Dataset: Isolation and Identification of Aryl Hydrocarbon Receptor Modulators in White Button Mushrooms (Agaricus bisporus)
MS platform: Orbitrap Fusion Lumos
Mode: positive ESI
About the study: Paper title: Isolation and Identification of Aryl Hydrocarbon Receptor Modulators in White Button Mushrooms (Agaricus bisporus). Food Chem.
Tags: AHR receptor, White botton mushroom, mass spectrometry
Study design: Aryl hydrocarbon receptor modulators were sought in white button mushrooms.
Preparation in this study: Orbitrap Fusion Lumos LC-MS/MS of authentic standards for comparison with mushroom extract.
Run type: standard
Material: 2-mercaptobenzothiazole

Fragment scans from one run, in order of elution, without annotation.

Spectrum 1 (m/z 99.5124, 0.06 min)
        MZ  Rel. Int.
---------------------
   57.0450        999
   57.9351        721
   56.0499        626
   53.0391        438
   54.0340        381
   72.0444        338
   63.9428        310
   78.8928        293
   76.0650        291
   55.0545        275

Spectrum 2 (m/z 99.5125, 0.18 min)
        MZ  Rel. Int.
---------------------
   57.0449        999
   57.9351        871
   56.0498        855
   54.0343        493
   63.9426        419
   71.0607        400
   52.9718        319

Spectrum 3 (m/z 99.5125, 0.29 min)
        MZ  Rel. Int.
---------------------
   57.0451        999
   57.9351        953
   71.0605        547
   56.0500        486
   54.0342        482
   72.0445        421
   81.0974        325

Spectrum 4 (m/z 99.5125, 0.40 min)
        MZ  Rel. Int.
---------------------
   56.0498        999
   57.9351        975
   57.0453        910
   63.9425        721
   72.0446        706
   71.0493        555
   55.0182        494
   54.0342        471
   79.0892        453
   82.0295        423

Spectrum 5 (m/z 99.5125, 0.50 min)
        MZ  Rel. Int.
---------------------
   57.9353        999
   57.0452        965
   54.0342        732
   56.0499        721
   63.9426        529

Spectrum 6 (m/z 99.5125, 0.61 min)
        MZ  Rel. Int.
---------------------
   57.9352        999
   57.0451        684
   56.0496        552
   71.0609        516
   63.9423        452
   54.0344        354

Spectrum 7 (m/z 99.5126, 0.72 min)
        MZ  Rel. Int.
---------------------
   57.9352        999
   57.0452        962
   56.0497        582
   55.0183        399
   54.0343        380
   52.9729        339
   68.9566        328
   63.9426        327
   66.0349        318
   59.0898        312

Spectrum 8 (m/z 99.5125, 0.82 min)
        MZ  Rel. Int.
---------------------
   57.0451        999
   57.9351        751
   56.0497        709
   58.0294        478
   63.9426        471

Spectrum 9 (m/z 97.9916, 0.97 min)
        MZ  Rel. Int.
---------------------
   56.9651        999
   72.9375        286
   56.9425        133
   55.9347         96
   90.9481         74
   70.0655         68
   56.0497         46

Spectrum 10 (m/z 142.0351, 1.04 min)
        MZ  Rel. Int.
---------------------
   72.9373        999
   56.9424        616
  113.9638        535
   90.9478        241
   55.9346        139
  105.0033        114
  100.0246         90
   86.9929         82
  131.9740         64
  128.0190         52

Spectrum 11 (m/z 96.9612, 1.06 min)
        MZ  Rel. Int.
---------------------
   55.9347        999
   69.0453         63
   55.0546         48

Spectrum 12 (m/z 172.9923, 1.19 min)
        MZ  Rel. Int.
---------------------
   55.9347        999
  114.9717        405
   96.9611        202
   91.9557        179
   72.9374        166
   90.9481        135
   73.9452        132
  130.9821        120
  116.9665         92
  144.9978         81
